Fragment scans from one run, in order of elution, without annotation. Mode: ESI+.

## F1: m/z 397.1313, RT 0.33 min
strong (>30%): 203.0519 215.0156 217.0676
medium (5-30%): 109.0242 116.0666 128.9807 129.1071 139.0525 143.0375 150.0564 177.9496 188.9233 189.0074 204.0535 210.9414 216.0081 218.0682 221.0119 233.0670 261.0113 286.9313 311.9688

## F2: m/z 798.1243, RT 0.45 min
strong (>30%): 160.0750
medium (5-30%): 161.0784 177.1027 622.0304

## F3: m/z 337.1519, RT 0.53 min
strong (>30%): 161.0470 179.0579 197.0673
medium (5-30%): 100.9918 120.0796 143.0382 162.0530 165.0062 177.0406 183.0174 205.0729 207.0559 223.0824 225.0624 233.0713 251.0791 269.0906
weak (<5%): 118.9986 165.0412 166.0518 215.0546 253.0776

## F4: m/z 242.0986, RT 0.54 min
strong (>30%): 240.0991
medium (5-30%): 110.0274 111.0252 119.0867 121.0121 127.0477 196.1098 212.1053 213.1136
weak (<5%): 94.0312 104.0605 128.0609 134.9575 167.0863 172.0895 198.1027 212.0720 239.0892

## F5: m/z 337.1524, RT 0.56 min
strong (>30%): 161.0462 179.0576 197.0682
medium (5-30%): 123.0232 143.0367 147.0308 149.0605 161.0759 172.9984 177.0021 183.0114 187.0626 189.0424 205.0744 206.0826 207.0523 217.0622 223.0869 233.0676 251.0775 252.0801 291.0573

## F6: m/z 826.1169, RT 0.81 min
strong (>30%): 188.0695 622.0289
medium (5-30%): 205.0958 623.0311
weak (<5%): 189.0711

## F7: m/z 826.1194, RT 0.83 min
strong (>30%): 188.0698 622.0287
medium (5-30%): 205.0954 623.0308

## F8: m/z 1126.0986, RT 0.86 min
strong (>30%): 188.0695 205.0971 922.0099
medium (5-30%): 146.0590 189.0739 227.0785 923.0118
weak (<5%): 188.0997 249.0642

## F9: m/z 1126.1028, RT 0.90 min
strong (>30%): 188.0709 205.0954
medium (5-30%): 146.0606 159.0902 189.0731 206.0969 227.0806 249.0594 922.0088 923.0062

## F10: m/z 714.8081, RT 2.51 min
strong (>30%): 167.0350 197.0467 290.0865 459.2157
medium (5-30%): 121.0253 151.0378 157.0942 181.0975 214.0666 270.1417 272.0742 291.0880 292.0920 301.0767 308.1010 323.0553 384.1869 460.2255 496.2766 567.3130 572.3087 681.3623

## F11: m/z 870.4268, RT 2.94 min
strong (>30%): 204.1339 870.4246
medium (5-30%): 120.0794 129.1041 200.1382 217.0790 230.1479 275.1718 301.1947 302.1659 346.1183 376.2181 429.1720 447.1701 489.2986 626.2580 762.8992 861.9185
weak (<5%): 358.2119 575.2771 725.3364 861.4145

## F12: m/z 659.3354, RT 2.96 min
strong (>30%): 172.0709 226.0812 240.1317 245.1829 283.1027 285.1522 335.0996 352.1253 353.1087 369.1497 380.1208 397.1470 398.1306 415.1539 448.1853 510.2309 511.2166 528.2429
medium (5-30%): 244.0932 286.1094 465.2110 659.3329

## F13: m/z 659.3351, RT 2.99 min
strong (>30%): 226.0772 284.0878 287.1006 335.0934 352.1251 353.1076 380.1183 397.1455 398.1300 399.1124 415.1571 466.1906 501.2279 511.2144 529.2330
medium (5-30%): 172.0694 199.0684 240.1325 283.1025 371.1163 484.2092 512.1967

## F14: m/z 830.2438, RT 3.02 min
strong (>30%): 205.0799 790.2649 790.7657
medium (5-30%): 136.0741 159.0772 187.0697 302.0981 417.1221 580.1864 629.2779 697.2363 718.3273 719.3282 740.3055 745.7413 746.2480 782.2803 791.2672 791.7673 793.2713 793.7746 824.2551

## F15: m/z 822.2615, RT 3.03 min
strong (>30%): 159.0729 187.0705 203.0645 205.0805 302.0974 346.0844 417.1209 580.1892 629.2767 718.3234 719.3331 782.2753 782.7888
medium (5-30%): 170.0419 314.1375 318.1716 383.1546 401.1635 552.1938 695.2146 740.3033 783.2893

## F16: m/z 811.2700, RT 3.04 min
strong (>30%): 136.0753 187.0714 205.0804 314.1317 401.1651 417.1252 629.2778 695.2123 718.3235 719.3278
medium (5-30%): 159.0734 170.0446 173.1276 201.1235 229.1147 279.0974 296.1225 302.0995 383.1570 394.1279 509.1492 806.2415

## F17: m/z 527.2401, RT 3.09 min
strong (>30%): 120.0796 129.1029 144.0633 189.0871 199.0694 217.0821
medium (5-30%): 102.0592 126.0528 132.1020 141.1023 168.1103 171.0716 190.0914 226.1184 227.1058 244.1278 301.1525 328.1103 337.1458 346.1244 412.1837 430.1938

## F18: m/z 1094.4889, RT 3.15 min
strong (>30%): 289.1486 505.2244 820.8691 821.3706 821.8697
medium (5-30%): 175.1068 189.0854 217.0806 232.1282 271.1388 274.1016 318.1252 418.1921 487.2144 506.2256 618.3087 762.3282 765.3785 811.8630 822.3732 876.3586 1023.4254

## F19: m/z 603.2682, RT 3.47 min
strong (>30%): 245.0685 263.0790 415.1626
medium (5-30%): 227.0580 264.0830 281.0896 416.1656 433.1745

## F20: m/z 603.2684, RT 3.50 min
strong (>30%): 245.0681 263.0789 415.1629
medium (5-30%): 227.0582 264.0826 281.0904 416.1660 433.1735

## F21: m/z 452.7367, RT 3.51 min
strong (>30%): 120.0799 237.1329 263.0801 263.1384 408.2342
medium (5-30%): 112.0845 126.0549 155.0820 157.1027 167.1159 195.1157 209.1362 227.0583 245.0695 252.1342 254.1579 264.1373 361.1855 363.2157 371.2100 380.2406 416.2320

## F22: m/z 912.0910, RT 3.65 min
strong (>30%): 221.1270 244.1637 885.1053 885.4391 885.7745 886.1077 886.4401
medium (5-30%): 120.0804 129.1021 213.0826 226.1571 249.1206 270.1151 306.1411 331.1959 355.1939 613.2927 783.7292 802.3874 802.7431 803.4127 851.7451

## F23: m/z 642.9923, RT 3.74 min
strong (>30%): 87.1044 129.0983 131.0405 136.0741 201.1181 205.0925 240.1305 314.1287 315.1670 327.6979 334.9059 367.0123 414.1902 428.2166 431.8940 468.5273 546.2687 559.5660 587.1357 640.3087 640.8831 641.3822

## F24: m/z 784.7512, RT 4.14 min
strong (>30%): 167.0810 183.1498 185.0909 211.1435 266.1492 339.2012 397.1353 496.2032 750.4210 750.9281
medium (5-30%): 157.0979 185.0534 231.0567 256.1612 282.1041 328.1186 379.1234 415.1451 514.2196 613.6821 614.0173 751.4107

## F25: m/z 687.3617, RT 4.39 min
strong (>30%): 291.1092 471.2266
medium (5-30%): 255.0877 273.1011 309.1173 472.2309 489.2450
weak (<5%): 217.0798 283.0933 284.0863 292.1099 337.0977 473.2324

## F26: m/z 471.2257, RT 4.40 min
strong (>30%): 255.0905 273.1025 291.1108
medium (5-30%): 99.0460 117.0913 237.0817 239.1264 255.1274 274.1015 292.1121 309.1202
weak (<5%): 110.0722 160.9461 174.1330 243.0910 253.1392 255.0473 275.1026 291.2076 346.0462 384.0740 407.2213

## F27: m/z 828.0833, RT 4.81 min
strong (>30%): 120.0799 169.0976 258.1446 426.2320 812.4128
medium (5-30%): 129.1008 131.0807 159.0773 228.1340 234.1207 240.1335 246.0899 329.1790 357.1748 368.1549 427.2305 481.2430 517.2610 554.3253 616.3287 683.3710 813.4241

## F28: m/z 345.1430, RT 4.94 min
strong (>30%): 179.1410
medium (5-30%): 90.9467 109.0629 120.9650 122.0718 123.0818 149.0930 159.0766 161.1006 169.0997 176.0907 193.1592 195.1409 201.0009 271.1194 295.3646

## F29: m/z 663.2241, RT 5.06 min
strong (>30%): 129.1011 201.1228
medium (5-30%): 110.0712 156.1022 169.1353 173.1273 187.1439 200.1019 215.1374 223.1537 228.0955 229.1143 239.1480 243.1314 246.1049 313.1841 341.1813 385.2060 454.2655 505.3078 618.3917 619.3990

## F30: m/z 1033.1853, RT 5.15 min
strong (>30%): 120.0806 136.0746 169.0960 258.1437 426.2369 576.3174 812.4186
medium (5-30%): 129.1036 173.1286 185.1289 198.0878 230.1106 234.1237 240.1325 267.1491 290.0871 554.3289 683.3704 749.3776 749.8812 797.4177 806.4238

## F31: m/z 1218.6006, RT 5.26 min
strong (>30%): 120.0801 258.1452 409.1613 426.2347 440.1787 516.1712 812.4112
medium (5-30%): 136.0771 201.1208 213.0830 240.1310 337.1954 359.1771 385.1369 410.1778 554.3316 683.3755 813.4131 844.3624 925.5074 1039.5486 1170.5734

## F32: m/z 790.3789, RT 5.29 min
strong (>30%): 105.0694 121.0635 184.0717 387.1806 409.1604
medium (5-30%): 105.0922 111.0418 112.0507 120.0780 129.0542 147.0619 185.0723 267.1204 268.1175 388.1856 389.1891 410.1653 546.2758 582.9019 645.3362 675.2502 765.0467

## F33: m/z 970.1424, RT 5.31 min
strong (>30%): 120.0789 129.1001 230.1149 240.1330 258.1461 270.1076 549.1990 567.2000 584.2279
medium (5-30%): 136.0766 169.1002 201.1205 212.0997 213.0872 221.1289 228.1349 231.1179 262.1167 355.1266 359.1657 568.2044 812.4199

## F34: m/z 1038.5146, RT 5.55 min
strong (>30%): 361.1788 474.2660 587.3521 688.4014 689.4059 801.4858
medium (5-30%): 120.0794 129.1010 136.0724 240.1307 243.1078 254.1492 509.2138 509.7060 566.2444 622.2955 670.3779 741.8544 802.4883 815.2782 833.2959 1017.4260

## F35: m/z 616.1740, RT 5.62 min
strong (>30%): 557.1633 616.1755
medium (5-30%): 558.1668 614.1816
weak (<5%): 243.0489 337.1154 498.1429 543.1566 555.1629 559.1833

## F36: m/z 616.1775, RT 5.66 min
strong (>30%): 557.1637 616.1738
medium (5-30%): 555.1706 558.1657 614.1872
weak (<5%): 498.1541 544.1586 556.1675 559.1719 581.3159

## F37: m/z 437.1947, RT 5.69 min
strong (>30%): 437.1902
medium (5-30%): 132.0103 135.0005 149.0187 184.0705 191.1205 197.1291 203.0221 205.0157 214.9412 232.1016 234.1290 251.0964 259.0866 267.0377 278.9259 289.0650 303.1225 393.1293
weak (<5%): 205.1886 267.0096 267.1591

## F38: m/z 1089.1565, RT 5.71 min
strong (>30%): 120.0809 258.1451 270.1057 426.2327 567.2043
medium (5-30%): 213.0857 230.1129 234.1206 240.1340 355.1246 359.1731 385.1339 549.1951 554.3262 568.2033 683.3661 698.2434 812.4214 813.4271 925.4937 1039.5468 1040.5538

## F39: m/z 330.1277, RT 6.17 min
strong (>30%): 136.9312 149.0589 154.9402 190.9622 228.9787
medium (5-30%): 81.0365 105.0343 107.0869 119.0886 133.0984 172.9527 192.9570 210.9654 211.0765 219.0165 221.0161 225.1891 237.0251 246.9907 255.0381 293.2068 316.9930

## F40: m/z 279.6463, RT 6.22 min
strong (>30%): 125.0000 184.0726 190.9620 216.9778 240.1011
medium (5-30%): 86.0984 98.9844 104.1088 112.9906 136.9302 146.9956 149.0121 154.9395 162.9454 165.0059 166.0621 167.0204 180.9564 181.0247 189.0476 198.9654 257.1038

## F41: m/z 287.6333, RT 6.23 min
strong (>30%): 124.9997 181.0246 184.0731 196.9292 214.9393 237.9906 240.1012 256.0035 274.0132
medium (5-30%): 98.9813 104.1072 119.0845 146.9901 170.9114 188.9238 190.9650 193.9705 216.9765 232.9477 252.9595 257.0044 272.9902

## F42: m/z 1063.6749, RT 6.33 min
strong (>30%): 184.0728 520.3407 544.3405
medium (5-30%): 104.1076 483.2495 502.3301 521.3443 542.3227 543.3256 545.3447 546.3466 1063.6747
weak (<5%): 522.3478 526.3300

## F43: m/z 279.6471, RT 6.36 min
strong (>30%): 104.1088 136.9302 162.9470 167.0225 184.0730 190.9607 216.9766
medium (5-30%): 86.0987 112.9922 118.9189 125.0015 145.8685 149.0132 154.9388 163.0150 166.0624 172.9510 180.9650 198.9671 228.9777 234.9884 245.1098

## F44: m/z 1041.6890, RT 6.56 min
strong (>30%): 184.0728 496.3394 546.3552
medium (5-30%): 104.1072 478.3280 497.3433 528.3449 547.3583 1041.6877
weak (<5%): 498.3458

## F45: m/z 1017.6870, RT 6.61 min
strong (>30%): 184.0723 496.3401 522.3550
medium (5-30%): 104.1076 185.0743 459.2576 478.3271 497.3398 518.3235 523.3582 544.3316 1015.6725 1017.6880
weak (<5%): 498.3438

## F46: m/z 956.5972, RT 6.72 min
strong (>30%): 184.0723 522.3537
medium (5-30%): 104.1069 504.3438 523.3572
weak (<5%): 524.3594

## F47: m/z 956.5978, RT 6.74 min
strong (>30%): 184.0725 522.3532
medium (5-30%): 104.1077 504.3424 523.3564
weak (<5%): 185.0759 496.3383

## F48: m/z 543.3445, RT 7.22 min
strong (>30%): 487.2783
medium (5-30%): 104.1077 146.9809 341.3034 488.2819 506.3583

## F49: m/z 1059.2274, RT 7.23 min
strong (>30%): 487.2794 524.3705 525.3738 546.3501
medium (5-30%): 86.0979 104.1076 184.0712 506.3585 526.3796 547.3570 1047.7344 1048.7275 1059.2302
weak (<5%): 105.1090 488.2856

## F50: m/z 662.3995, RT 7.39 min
strong (>30%): 184.0724 662.4002
weak (<5%): 133.0851 149.1321 177.1077 185.0712 196.1351 197.1427 215.1451 251.1413 284.9601 315.1895 336.1697 337.1061 364.4486 366.2053 392.3197 428.0126 487.2842 514.6750 549.3174 555.6993

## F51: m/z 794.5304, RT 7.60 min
strong (>30%): 184.0725 611.4641 735.4574
medium (5-30%): 146.9813 612.4698 613.4733 736.4619 737.4701 794.5339

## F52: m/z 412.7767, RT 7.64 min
strong (>30%): 337.2034
medium (5-30%): 125.0004 150.0572 151.0628 163.0166 184.0736 319.1959 338.2073 341.2287 355.2136 359.2468 364.2821 365.2312
weak (<5%): 98.9866 143.0063 320.1902 347.2206 360.2435

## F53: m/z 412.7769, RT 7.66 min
strong (>30%): 319.1930 337.2044
medium (5-30%): 124.9991 133.0335 163.0167 184.0694 320.1979 338.2068 355.2192 359.2482 365.2414
weak (<5%): 257.1023 321.2007 339.2117 364.2883

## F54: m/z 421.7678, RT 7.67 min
strong (>30%): 125.0000 163.0136 181.0257 184.0727 189.0069 334.1673 335.1653 337.2072
medium (5-30%): 130.9971 140.9862 149.0099 172.9896 174.9901 191.0012 203.0227 205.0202 241.0546 281.0978 333.1612 336.1698 337.1762 353.1768

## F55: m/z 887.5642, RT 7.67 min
strong (>30%): 184.0720 341.3054 627.5360 628.5380
medium (5-30%): 119.0859 185.0755 203.1766 269.2276 283.0189 342.3108 502.3260 503.3295 506.3611 629.5446 808.5870 884.5703 885.5311
weak (<5%): 135.1160 267.2724 287.2368 332.1929 631.5736

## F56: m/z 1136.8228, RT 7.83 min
strong (>30%): 749.5089 808.5836 809.5854
medium (5-30%): 146.9809 603.5345 625.5142 626.5228 750.5146 810.5888
weak (<5%): 751.5145

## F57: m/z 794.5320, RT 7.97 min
strong (>30%): 184.0730 611.4648 612.4700 735.4584 736.4615
medium (5-30%): 146.9804 613.4759 737.4635 794.5304

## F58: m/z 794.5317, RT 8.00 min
strong (>30%): 184.0729 611.4659 735.4561
medium (5-30%): 146.9811 185.0773 612.4686 736.4603 794.5308
weak (<5%): 613.4729 737.4623

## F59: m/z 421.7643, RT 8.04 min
strong (>30%): 124.9990 163.0143 184.0732 189.0046 203.0192 333.1511 334.1690 335.1649
medium (5-30%): 86.0979 130.9980 161.0101 170.9939 174.9901 181.0233 185.0109 187.0045 190.9987 205.0155 239.0572 337.1732 337.2076 352.1774

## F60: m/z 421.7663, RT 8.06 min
strong (>30%): 124.9979 163.0158 170.9940 174.9892 184.0722 185.0103 189.0060 191.0006 333.1475 334.1696 335.1689 337.2044
medium (5-30%): 86.0965 140.9850 153.0186 169.0143 181.0262 203.0172 239.0561 331.1292 336.1708 352.1821

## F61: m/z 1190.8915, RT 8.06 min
strong (>30%): 184.0732 786.6008 808.5854
medium (5-30%): 625.5101 749.5087 750.5189 787.6029 809.5871 810.5798
weak (<5%): 185.0759 626.5157

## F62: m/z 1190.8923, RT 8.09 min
strong (>30%): 184.0728 786.6004 808.5820
medium (5-30%): 146.9797 625.5146 626.5215 749.5150 750.5145 787.6061 809.5864 810.5883
weak (<5%): 788.6156

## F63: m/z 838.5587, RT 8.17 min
strong (>30%): 184.0726
medium (5-30%): 146.9814 655.4925 656.4965 779.4880 838.5607
weak (<5%): 185.0768 780.4814

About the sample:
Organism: Mus musculus
Mass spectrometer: impact
Sample: extract: methanol-water (1:1); material: caecum tissue; health: colorectal cancer; method: C18 RP-UHPLC, Bruker Maxis Impact, positive ESI
Dataset: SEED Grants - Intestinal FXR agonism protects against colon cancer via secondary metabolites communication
